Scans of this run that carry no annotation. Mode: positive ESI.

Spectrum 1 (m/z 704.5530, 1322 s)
[268.2728, 1]
[311.2654, 3]
[312.2971, 4]
[313.3077, 4]
[339.3288, 20]
[340.3256, 27]
[341.3340, 17]
[364.2937, 57]
[365.3023, 81]
[366.3153, 43]
[390.3196, 1]
[391.4760, 3]
[392.4640, 13]
[393.3457, 19]
[394.4067, 13]
[563.5800, 100]
[686.5958, 36]

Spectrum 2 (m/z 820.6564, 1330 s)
[184.0138, 23]
[471.7035, 1]
[478.4127, 3]
[504.5312, 1]
[506.1880, 1]
[532.4623, 1]
[536.4997, 2]
[633.6254, 2]
[634.7907, 1]
[635.6595, 18]
[637.7057, 2]
[665.6918, 4]
[678.0336, 8]
[679.0477, 3]
[679.6906, 16]
[689.8151, 2]
[696.7748, 1]
[760.7076, 10]
[761.5936, 57]
[762.6424, 100]
[777.5911, 4]
[802.7806, 5]

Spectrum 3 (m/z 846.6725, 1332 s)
[184.0320, 25]
[508.4351, 1]
[578.3631, 5]
[660.3728, 2]
[661.6237, 100]
[662.3956, 2]
[683.9158, 1]
[684.6960, 3]
[705.7800, 3]
[785.9689, 1]
[786.7316, 3]
[788.5634, 85]
[789.4431, 2]

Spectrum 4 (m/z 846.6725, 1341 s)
[661.6345, 100]
[705.6060, 61]
[786.6758, 3]
[787.7266, 7]
[788.6436, 58]

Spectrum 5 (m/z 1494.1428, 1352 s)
[605.6851, 32]
[606.6382, 100]
[607.6940, 33]
[746.5582, 28]
[748.0428, 40]
[748.7277, 58]
[760.7837, 36]
[762.8506, 18]
[774.8759, 7]
[1041.2847, 11]

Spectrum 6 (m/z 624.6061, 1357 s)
[148.1610, 5]
[179.0740, 6]
[269.3161, 25]
[282.2054, 5]
[283.3266, 23]
[330.2112, 14]
[339.4027, 22]
[340.3369, 24]
[357.4395, 9]
[368.2354, 14]
[382.2799, 8]
[432.3311, 9]
[437.3128, 5]
[483.7715, 6]
[535.3959, 6]
[543.7130, 10]
[548.6075, 100]
[549.4528, 11]
[566.6356, 94]
[568.6399, 6]
[582.6172, 11]
[606.7883, 17]

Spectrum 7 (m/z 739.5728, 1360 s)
[163.9893, 5]
[236.2789, 6]
[264.3212, 45]
[265.3321, 13]
[400.3606, 12]
[401.3541, 3]
[414.3460, 4]
[459.3035, 4]
[483.5419, 3]
[546.6752, 3]
[558.6331, 58]
[559.6494, 30]
[560.7112, 10]
[561.6893, 6]
[575.6834, 3]
[576.7028, 18]
[577.6741, 12]
[597.6715, 4]
[615.6499, 5]
[616.7290, 3]
[695.5845, 100]
[696.6041, 74]

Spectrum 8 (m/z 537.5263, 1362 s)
[99.0796, 8]
[127.1584, 10]
[139.0860, 2]
[141.1122, 16]
[165.1682, 2]
[168.1919, 2]
[183.2192, 8]
[225.1872, 24]
[253.3086, 3]
[257.3068, 4]
[263.3115, 26]
[271.2298, 3]
[278.8719, 2]
[279.9112, 3]
[281.2971, 100]
[282.2833, 10]
[477.4174, 2]
[479.0283, 2]
[495.3042, 2]
[504.1849, 7]
[510.1887, 2]
[520.4687, 4]

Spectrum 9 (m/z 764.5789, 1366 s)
[95.0860, 3]
[109.1018, 2]
[120.9668, 9]
[121.1018, 2]
[145.9985, 2]
[164.0091, 14]
[184.0743, 12]
[185.0781, 3]
[250.2542, 10]
[262.2542, 100]
[264.2699, 5]
[279.2694, 3]
[280.2650, 10]
[340.3604, 2]
[481.2714, 3]
[572.5809, 2]
[584.5798, 3]
[586.5959, 4]
[601.5587, 4]
[602.5898, 4]
[623.5405, 6]
[721.5178, 14]

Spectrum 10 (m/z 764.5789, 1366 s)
[164.0063, 2]
[184.1112, 6]
[185.1067, 1]
[262.3011, 70]
[386.2610, 5]
[412.4491, 1]
[442.4696, 1]
[481.3685, 2]
[499.3795, 2]
[572.6988, 4]
[584.6282, 96]
[585.2479, 3]
[586.7267, 16]
[601.6684, 4]
[602.6754, 34]
[603.6952, 1]
[623.6091, 7]
[639.7280, 4]
[640.7573, 1]
[641.6168, 3]
[721.5930, 100]
[746.7294, 3]

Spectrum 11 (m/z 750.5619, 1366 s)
[95.0858, 2]
[120.9667, 7]
[121.1020, 1]
[145.9984, 1]
[146.9828, 3]
[164.0093, 12]
[184.0741, 100]
[185.0778, 25]
[186.0788, 9]
[307.3012, 2]
[387.2934, 2]
[439.2247, 3]
[443.1069, 1]
[495.8080, 1]
[587.5443, 3]
[609.5204, 5]
[626.5845, 3]
[687.4594, 1]
[707.5012, 11]
[727.0059, 1]

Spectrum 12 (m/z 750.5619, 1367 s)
[163.9729, 3]
[184.0131, 79]
[185.0450, 22]
[186.1710, 4]
[364.3352, 10]
[387.3586, 5]
[390.4368, 5]
[412.4299, 3]
[414.3454, 3]
[587.6268, 3]
[603.7518, 5]
[604.6971, 7]
[609.5253, 23]
[625.6552, 20]
[626.6243, 30]
[627.5773, 4]
[652.7062, 4]
[663.5773, 10]
[690.5148, 3]
[706.6514, 8]
[707.6023, 100]
[732.7870, 8]

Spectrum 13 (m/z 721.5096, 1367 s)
[184.0263, 100]
[185.0184, 24]
[279.2454, 4]
[313.2314, 4]
[417.1729, 3]
[437.2814, 4]
[463.3344, 3]
[467.3641, 7]
[481.3253, 32]
[575.7394, 5]
[578.6172, 5]
[579.4182, 4]
[580.6675, 41]
[597.5144, 12]
[601.5834, 49]
[622.1515, 3]
[623.5585, 100]
[624.3363, 6]
[641.7885, 3]
[658.7430, 3]
[702.6115, 12]
[703.7012, 13]

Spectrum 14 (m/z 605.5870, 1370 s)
[265.2627, 1]
[299.2754, 75]
[300.2858, 4]
[345.3257, 3]
[346.3709, 67]
[569.5381, 8]
[570.5939, 100]
[587.9056, 8]
[588.6174, 81]

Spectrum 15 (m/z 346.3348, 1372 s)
[81.0827, 8]
[86.1205, 3]
[95.1073, 10]
[97.0726, 10]
[98.1018, 5]
[99.1143, 4]
[107.0514, 6]
[109.1320, 6]
[111.0499, 6]
[114.0913, 5]
[121.0441, 22]
[135.0382, 22]
[136.1318, 5]
[139.1097, 4]
[149.1907, 12]
[150.1718, 4]
[153.1637, 4]
[163.1704, 5]
[172.1866, 5]
[253.3107, 11]
[254.2788, 58]
[272.2814, 100]

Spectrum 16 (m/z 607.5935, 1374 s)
[90.0930, 3]
[95.0858, 3]
[109.1018, 4]
[128.9763, 4]
[160.9284, 4]
[162.1914, 3]
[172.1787, 4]
[184.0660, 7]
[226.0470, 4]
[286.1830, 4]
[296.9680, 4]
[315.9523, 3]
[324.0308, 4]
[338.7290, 4]
[364.3735, 4]
[370.4048, 4]
[408.9358, 4]
[439.2038, 9]
[458.5451, 4]
[495.2682, 100]
[535.2449, 4]
[551.3304, 57]

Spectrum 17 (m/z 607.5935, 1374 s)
[299.2848, 21]
[300.2755, 39]
[301.2757, 19]
[302.3723, 2]
[346.3522, 17]
[347.3511, 35]
[348.3769, 23]
[357.3075, 1]
[369.2713, 1]
[494.2388, 1]
[495.3132, 7]
[497.5034, 1]
[515.5767, 1]
[551.3085, 97]
[570.5986, 2]
[571.5402, 6]
[572.6038, 100]
[573.5212, 2]
[588.3126, 5]
[589.6702, 9]
[590.5726, 70]
[607.5848, 3]

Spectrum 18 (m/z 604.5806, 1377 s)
[264.2967, 100]
[282.3035, 13]
[299.2806, 32]
[300.1908, 2]
[321.2444, 2]
[338.4002, 4]
[339.3805, 1]
[344.7392, 4]
[345.3605, 32]
[348.3579, 1]
[543.6440, 1]
[558.7920, 1]
[568.5807, 3]
[569.6057, 43]
[574.6021, 17]
[585.8543, 10]
[586.6623, 79]
[587.6757, 42]

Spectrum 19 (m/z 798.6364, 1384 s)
[125.0006, 1]
[146.9827, 9]
[184.0744, 100]
[184.0986, 1]
[558.3949, 1]
[591.5745, 1]
[592.5778, 7]
[593.5812, 5]
[614.5600, 3]
[615.5634, 2]
[657.5849, 1]
[737.5502, 2]
[738.5531, 24]
[739.5562, 20]
[798.6400, 9]

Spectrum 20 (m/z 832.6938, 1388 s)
[95.0861, 7]
[121.9551, 4]
[146.9827, 7]
[167.9814, 7]
[184.0741, 52]
[193.8234, 4]
[315.1011, 4]
[323.1075, 4]
[324.0314, 5]
[337.8853, 4]
[342.2658, 4]
[362.1578, 5]
[412.9834, 4]
[415.3268, 15]
[418.3121, 6]
[642.0816, 4]
[654.1699, 4]
[685.7108, 4]
[756.4469, 4]
[774.5417, 100]
[818.8764, 4]

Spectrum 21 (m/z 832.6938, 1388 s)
[415.3784, 6]
[418.3345, 20]
[419.2224, 4]
[446.4486, 6]
[492.4866, 5]
[493.4315, 3]
[523.4124, 7]
[590.5766, 3]
[647.7281, 18]
[691.6389, 34]
[729.4899, 4]
[730.6924, 18]
[731.6558, 42]
[750.7191, 4]
[772.7372, 3]
[773.6680, 15]
[774.6474, 100]
[775.6744, 21]
[789.7722, 9]
[796.5974, 3]
[814.7083, 8]
[815.7278, 3]

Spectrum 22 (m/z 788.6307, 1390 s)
[184.0253, 17]
[364.3750, 2]
[392.2911, 6]
[462.2750, 1]
[589.6024, 4]
[647.7081, 2]
[728.7772, 3]
[730.4683, 100]
[731.1103, 83]
[788.6377, 1]

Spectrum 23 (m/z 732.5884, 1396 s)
[95.0861, 4]
[97.1020, 5]
[121.1018, 3]
[124.9380, 5]
[135.1176, 5]
[184.0743, 76]
[293.2860, 4]
[294.3168, 9]
[295.3202, 9]
[296.3246, 4]
[312.2636, 4]
[336.3279, 8]
[339.2912, 63]
[340.2944, 100]
[341.2975, 56]
[367.3219, 12]
[368.3259, 23]
[369.3286, 17]
[392.2953, 8]
[393.2976, 14]
[394.3000, 6]
[591.5742, 40]

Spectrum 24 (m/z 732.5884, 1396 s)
[339.3187, 4]
[340.3228, 5]
[341.3339, 4]
[364.2682, 3]
[365.2928, 5]
[366.2683, 3]
[367.3693, 1]
[368.3987, 1]
[392.3051, 12]
[393.3041, 20]
[394.2833, 11]
[591.5828, 100]
[713.6233, 1]
[714.6169, 8]

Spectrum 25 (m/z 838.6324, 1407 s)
[95.0858, 2]
[97.1015, 1]
[109.1016, 1]
[123.1173, 1]
[146.9825, 100]
[265.2535, 2]
[467.2554, 4]
[497.3016, 1]
[633.5844, 42]
[652.6026, 2]
[653.6064, 8]
[654.6097, 26]
[655.5637, 59]
[777.5960, 1]
[778.6023, 11]
[779.5576, 18]
[838.6339, 7]

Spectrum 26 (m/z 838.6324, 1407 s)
[654.8967, 2]
[655.6567, 14]
[777.6661, 5]
[778.8327, 37]
[779.9009, 100]

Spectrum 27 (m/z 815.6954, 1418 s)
[184.0254, 100]
[184.9951, 19]
[186.1291, 7]
[771.5472, 2]
[796.6657, 14]
[797.7199, 19]
[798.5897, 2]

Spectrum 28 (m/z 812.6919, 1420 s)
[112.0021, 3]
[123.8659, 3]
[142.9530, 3]
[146.9820, 10]
[184.0742, 100]
[184.0979, 5]
[207.9995, 26]
[222.0819, 3]
[264.2700, 10]
[265.2726, 7]
[402.3892, 3]
[506.1805, 3]
[521.2081, 3]
[528.3162, 3]
[605.5573, 5]
[629.5502, 5]
[750.2299, 4]
[753.5693, 8]
[774.4734, 3]

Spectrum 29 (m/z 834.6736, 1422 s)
[146.9848, 4]
[612.6116, 1]
[630.6224, 1]
[652.6036, 33]
[776.5964, 13]
[834.6745, 100]

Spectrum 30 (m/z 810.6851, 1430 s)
[120.9670, 14]
[133.0859, 10]
[146.9825, 100]
[164.0090, 20]
[184.0742, 51]
[185.0765, 7]
[207.9993, 13]
[247.2063, 8]
[262.2540, 44]
[264.2695, 5]
[280.2633, 5]
[418.3403, 8]
[419.3405, 7]
[525.7215, 4]
[605.5438, 27]
[626.5887, 26]
[627.5250, 25]
[627.6078, 61]
[647.6000, 18]
[669.5746, 15]
[750.5792, 7]
[751.5810, 54]

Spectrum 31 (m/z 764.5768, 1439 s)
[95.0859, 1]
[97.1016, 1]
[102.1281, 2]
[121.1018, 1]
[146.9825, 38]
[184.0743, 3]
[322.3477, 1]
[335.3318, 2]
[336.3377, 1]
[378.3745, 1]
[600.6115, 4]
[618.6198, 2]
[640.6032, 100]
[640.7625, 1]
[746.5455, 1]

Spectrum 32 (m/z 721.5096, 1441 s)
[103.1006, 5]
[168.0196, 4]
[184.0743, 100]
[185.0781, 13]
[216.8888, 5]
[247.9823, 5]
[335.3860, 4]
[336.7669, 6]
[359.1656, 5]
[412.8239, 5]
[444.7036, 5]
[503.4760, 5]
[623.0295, 5]

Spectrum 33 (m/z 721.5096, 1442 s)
[184.0472, 100]
[185.0831, 20]
[410.4222, 8]
[411.3997, 8]
[437.2670, 25]
[438.2687, 8]
[464.2781, 12]
[465.2698, 17]
[501.2953, 9]
[562.4164, 14]
[575.4369, 12]
[579.7494, 8]
[580.6782, 9]
[597.5656, 31]
[618.4442, 11]
[623.5483, 40]
[653.5525, 12]
[663.6475, 9]
[677.6963, 9]
[685.6827, 10]
[702.5244, 62]
[703.5428, 48]

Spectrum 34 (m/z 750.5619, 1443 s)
[184.0315, 34]
[185.1579, 6]
[186.1160, 8]
[364.2783, 18]
[387.3721, 9]
[390.3795, 15]
[392.4702, 7]
[609.5433, 6]
[610.2961, 5]
[625.6689, 7]
[626.6602, 100]
[631.7067, 6]
[652.7116, 19]
[662.5615, 8]
[663.5964, 16]
[690.9033, 5]
[692.6113, 15]
[706.7480, 11]
[707.6328, 37]
[731.7943, 7]
[732.7447, 30]
[733.6135, 8]

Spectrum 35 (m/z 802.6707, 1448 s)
[167.9908, 1]
[184.0647, 44]
[185.0364, 3]
[186.0321, 1]
[759.6429, 3]
[760.6093, 3]
[802.6647, 100]

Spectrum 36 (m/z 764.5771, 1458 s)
[184.0823, 12]
[308.2840, 7]
[495.4156, 47]
[496.3039, 20]
[579.6529, 8]
[621.3079, 7]
[622.5273, 11]
[623.5806, 41]
[626.7062, 7]
[640.6061, 65]
[643.6046, 30]
[644.6274, 54]
[663.3941, 10]
[665.6708, 51]
[666.6292, 100]
[704.7118, 8]
[705.6178, 6]
[721.7281, 5]
[745.5896, 30]
[746.6165, 56]
[747.5642, 6]
[764.5772, 38]

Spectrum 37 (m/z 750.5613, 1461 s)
[184.0655, 38]
[185.1012, 7]
[186.0875, 6]
[364.3188, 21]
[387.3414, 15]
[390.2789, 24]
[412.2529, 8]
[421.4988, 7]
[438.7975, 7]
[493.4890, 7]
[607.3708, 8]
[609.6428, 17]
[626.5926, 100]
[652.6489, 16]
[663.2455, 25]
[668.4438, 7]
[690.6164, 18]
[692.6261, 21]
[707.5604, 54]
[731.6464, 7]
[732.7312, 40]
[733.5233, 12]

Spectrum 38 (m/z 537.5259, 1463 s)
[99.0593, 16]
[111.1475, 3]
[113.0739, 14]
[123.1431, 9]
[125.1351, 3]
[127.1688, 18]
[137.0931, 8]
[139.0881, 2]
[141.1245, 25]
[151.1465, 5]
[155.0772, 29]
[165.1118, 3]
[169.1393, 21]
[183.1922, 8]
[225.1930, 46]
[239.1693, 20]
[257.2470, 11]
[263.2382, 39]
[281.2235, 100]
[297.3054, 47]
[299.3579, 5]
[519.4254, 4]

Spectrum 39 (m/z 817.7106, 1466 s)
[184.0248, 100]
[185.0341, 17]
[186.0229, 4]
[798.7364, 25]
[799.7500, 12]

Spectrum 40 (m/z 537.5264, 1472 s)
[109.1351, 1]
[125.1017, 2]
[127.1469, 14]
[140.0124, 3]
[155.1532, 27]
[169.1529, 17]
[179.1988, 4]
[224.0113, 2]
[225.2651, 33]
[239.1486, 19]
[263.3279, 38]
[280.0943, 9]
[281.2978, 100]
[297.3639, 54]
[298.8238, 1]
[455.4249, 2]
[494.4764, 2]
[504.1732, 2]
[505.5412, 2]
[518.5917, 4]
[519.6156, 6]
[520.3411, 4]

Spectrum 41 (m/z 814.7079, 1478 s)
[100.0410, 3]
[164.8185, 3]
[170.9520, 3]
[184.0744, 100]
[185.0762, 6]
[193.1631, 3]
[195.8598, 3]
[231.2506, 3]
[253.2712, 3]
[264.2695, 30]
[265.2732, 17]
[266.2765, 8]
[273.8970, 3]
[282.2806, 5]
[283.2832, 3]
[410.8386, 3]
[616.6321, 4]
[633.3345, 3]
[656.1096, 3]
[753.0989, 3]

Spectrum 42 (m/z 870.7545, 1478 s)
[184.0818, 18]
[614.4816, 1]
[632.6181, 17]
[650.5023, 11]
[794.6351, 100]
[795.5044, 2]
[810.9044, 2]
[812.0952, 14]
[812.7226, 30]

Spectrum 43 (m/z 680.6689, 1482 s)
[175.1720, 13]
[255.2303, 6]
[296.3070, 8]
[297.0231, 8]
[330.3629, 19]
[331.3704, 11]
[339.3767, 9]
[351.4239, 6]
[372.1768, 6]
[377.3918, 6]
[436.2029, 8]
[442.4586, 10]
[450.4496, 7]
[564.6070, 12]
[575.7156, 6]
[604.6757, 28]
[621.1241, 19]
[622.6108, 85]
[623.3641, 8]
[644.8221, 10]
[662.5849, 100]
[663.6268, 93]

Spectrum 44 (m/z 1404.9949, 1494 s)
[811.4261, 30]
[836.3717, 53]
[839.4204, 18]
[840.3610, 100]
[844.3386, 52]
[856.7670, 27]
[857.5879, 62]
[974.6024, 49]
[1127.0927, 74]
[1128.5759, 37]
[1152.7614, 37]
[1153.6266, 37]
[1238.0448, 44]
[1314.6731, 75]
[1335.4275, 36]
[1343.4751, 50]
[1358.2521, 29]
[1358.9408, 27]
[1363.8027, 46]
[1372.7349, 25]
[1386.9872, 51]
[1389.0297, 23]

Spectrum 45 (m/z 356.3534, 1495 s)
[84.1126, 23]
[85.0613, 73]
[88.0728, 54]
[97.0634, 23]
[99.1284, 39]
[116.1173, 7]
[177.0453, 22]
[213.0344, 3]
[245.3112, 17]
[254.1468, 20]
[255.1808, 16]
[264.3314, 49]
[296.7493, 51]
[299.9370, 25]
[311.3471, 26]
[315.7295, 37]
[339.3653, 81]
[356.3569, 100]

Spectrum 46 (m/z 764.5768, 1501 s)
[184.0745, 14]
[579.5927, 9]
[592.7354, 5]
[617.6919, 7]
[618.7468, 6]
[621.7175, 6]
[623.6349, 100]
[639.6925, 5]
[640.7605, 7]
[663.4153, 16]
[679.5621, 5]
[682.3851, 5]
[686.4415, 8]
[704.6583, 10]
[705.5773, 4]
[706.7438, 6]
[721.6851, 6]
[734.3833, 8]
[745.6541, 54]
[746.5616, 85]
[747.4326, 8]
[748.5745, 10]

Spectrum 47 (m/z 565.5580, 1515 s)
[113.1350, 22]
[123.1006, 6]
[125.1482, 4]
[127.1188, 25]
[141.1341, 23]
[151.1341, 5]
[169.1688, 26]
[183.1571, 28]
[197.1160, 21]
[225.1899, 5]
[239.2404, 19]
[253.2045, 40]
[257.2474, 13]
[281.3450, 34]
[291.3362, 49]
[297.3025, 48]
[299.1552, 9]
[309.2538, 100]
[325.2419, 2]
[327.3081, 6]
[547.2280, 3]
[548.0826, 5]

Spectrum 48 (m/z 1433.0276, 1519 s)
[561.3789, 30]
[837.4636, 31]
[839.6317, 43]
[840.5146, 28]
[843.4546, 30]
[850.5352, 27]
[851.6050, 25]
[854.7113, 45]
[858.6895, 49]
[866.8231, 26]
[868.4421, 63]
[871.5624, 80]
[872.5997, 100]
[874.7343, 29]
[885.5446, 79]
[1119.7653, 44]
[1147.8324, 28]
[1372.9606, 25]
[1374.2228, 30]
[1378.6493, 41]
[1396.5621, 26]
[1415.1366, 28]

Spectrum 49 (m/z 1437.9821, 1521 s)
[95.0861, 4]
[121.1021, 3]
[135.1186, 4]
[176.9938, 4]
[195.0054, 5]
[226.2855, 3]
[256.9592, 10]
[265.2552, 4]
[274.9703, 100]
[312.9580, 3]
[561.4901, 10]
[575.5059, 44]
[589.5214, 39]
[594.2692, 3]
[601.5248, 3]
[603.5450, 8]
[1023.9802, 4]
[1145.2379, 3]
[1252.1041, 4]
[1286.4574, 3]
[1375.9152, 4]
[1384.6310, 3]

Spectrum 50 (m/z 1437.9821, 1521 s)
[561.6518, 8]
[563.6154, 2]
[575.5240, 34]
[589.5485, 38]
[601.6725, 2]
[603.5417, 9]
[831.5096, 3]
[835.4651, 18]
[837.7722, 3]
[845.5000, 4]
[847.5588, 1]
[849.4976, 93]
[850.3179, 2]
[851.6394, 1]
[861.3752, 2]
[863.5269, 100]
[864.2728, 2]
[865.5947, 1]
[875.4525, 6]
[877.4791, 22]

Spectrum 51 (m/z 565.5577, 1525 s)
[113.1541, 7]
[123.0814, 4]
[127.0975, 21]
[141.1794, 16]
[155.1711, 23]
[169.2122, 15]
[183.1987, 25]
[197.2188, 12]
[211.1646, 6]
[239.2708, 18]
[253.1351, 24]
[257.2332, 6]
[263.3299, 5]
[281.2560, 51]
[282.2774, 7]
[297.2851, 31]
[299.3293, 17]
[309.2333, 100]
[310.3219, 7]
[327.3741, 13]
[547.5634, 16]
[548.4232, 6]

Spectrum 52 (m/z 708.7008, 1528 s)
[281.2749, 5]
[338.8891, 7]
[345.3539, 6]
[358.7071, 8]
[537.6710, 8]
[547.2161, 7]
[598.6675, 11]
[601.9201, 9]
[625.6099, 9]
[626.7362, 6]
[632.6740, 100]
[650.8060, 63]
[651.5566, 12]
[654.7908, 4]
[665.2706, 11]
[676.7466, 10]
[678.8259, 4]
[681.0145, 13]
[684.3429, 14]
[689.7607, 5]
[690.7203, 37]
[691.9394, 11]

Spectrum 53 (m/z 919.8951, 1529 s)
[102.0556, 2]
[268.3017, 11]
[338.3075, 18]
[351.3387, 2]
[369.3498, 100]
[587.5902, 1]
[605.6020, 77]
[919.8964, 6]

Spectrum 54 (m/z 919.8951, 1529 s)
[268.3341, 10]
[338.3480, 2]
[351.3964, 1]
[587.7501, 1]
[605.5552, 78]
[606.1827, 100]
[901.8901, 15]

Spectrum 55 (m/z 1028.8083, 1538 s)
[504.4026, 35]
[522.4948, 8]
[682.8240, 6]
[683.6251, 6]
[701.5778, 4]
[746.6741, 20]
[764.5677, 100]
[838.9064, 4]
[845.8767, 9]
[884.9035, 8]
[889.0079, 6]
[946.7867, 17]
[967.9625, 5]
[968.8290, 31]
[969.8587, 21]
[971.0273, 5]
[982.8152, 7]
[996.1779, 5]
[998.8954, 23]
[1011.0248, 22]
[1012.9358, 6]
[1028.8215, 91]

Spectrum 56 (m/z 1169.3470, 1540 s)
[567.3526, 16]
[665.4051, 27]
[666.6144, 16]
[856.3969, 16]
[889.9401, 24]
[1024.9380, 54]
[1026.1793, 39]
[1026.9108, 24]
[1030.9368, 25]
[1051.9515, 100]
[1052.8771, 51]
[1084.6771, 17]
[1102.2153, 43]
[1112.2676, 28]
[1112.9652, 18]
[1117.3083, 23]
[1124.2654, 21]
[1125.8895, 19]
[1134.1215, 20]
[1134.9996, 29]
[1151.8149, 42]
[1153.0051, 56]

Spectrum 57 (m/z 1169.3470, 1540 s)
[311.3843, 16]
[595.4105, 18]
[842.2678, 14]
[865.9042, 25]
[885.7282, 28]
[891.6849, 22]
[1011.1531, 23]
[1019.2694, 24]
[1024.7965, 100]
[1025.9015, 37]
[1033.9202, 17]
[1038.9210, 18]
[1050.8546, 86]
[1051.8568, 46]
[1052.9597, 37]
[1054.0536, 20]
[1085.1720, 15]
[1110.0068, 28]
[1110.9374, 41]
[1139.6729, 15]
[1150.8715, 93]
[1152.0621, 68]

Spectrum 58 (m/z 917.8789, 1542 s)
[101.9852, 1]
[268.3012, 5]
[338.3070, 10]
[367.3335, 100]
[580.5802, 1]
[605.6009, 41]
[618.5961, 2]
[917.8799, 31]

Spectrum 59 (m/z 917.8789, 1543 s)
[268.3044, 1]
[338.3468, 2]
[580.6817, 2]
[605.9114, 100]
[618.6191, 3]
[899.9061, 17]
[917.8807, 2]

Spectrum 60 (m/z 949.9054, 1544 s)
[132.0661, 2]
[268.3011, 7]
[338.3069, 16]
[399.3598, 100]
[605.6008, 72]
[949.9051, 4]

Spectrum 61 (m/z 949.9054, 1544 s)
[338.3833, 1]
[399.6948, 100]
[605.7054, 73]
[606.3344, 42]
[931.9949, 2]

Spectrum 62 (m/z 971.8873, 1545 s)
[634.7065, 3]
[841.0518, 5]
[896.0620, 4]
[940.0347, 100]
[941.0337, 38]
[953.9822, 5]
[955.0605, 3]

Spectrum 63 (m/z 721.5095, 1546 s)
[175.1759, 11]
[184.1061, 98]
[338.3986, 35]
[364.3810, 13]
[366.4288, 20]
[397.3158, 95]
[399.3749, 15]
[405.3083, 12]
[489.5959, 12]
[574.5358, 20]
[581.6248, 24]
[595.6606, 29]
[597.6033, 44]
[623.7430, 13]
[639.3548, 58]
[660.9047, 11]
[661.5922, 40]
[663.6240, 53]
[685.7264, 17]
[702.8076, 46]
[703.7666, 100]
[704.6754, 16]

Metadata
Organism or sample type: Homo sapiens
Acquired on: LTQ Orbitrap Velos
Sample: time: 48 h; treatment: viral protein orf7b plasmid; material: cells; strain: HEK293T
Dataset: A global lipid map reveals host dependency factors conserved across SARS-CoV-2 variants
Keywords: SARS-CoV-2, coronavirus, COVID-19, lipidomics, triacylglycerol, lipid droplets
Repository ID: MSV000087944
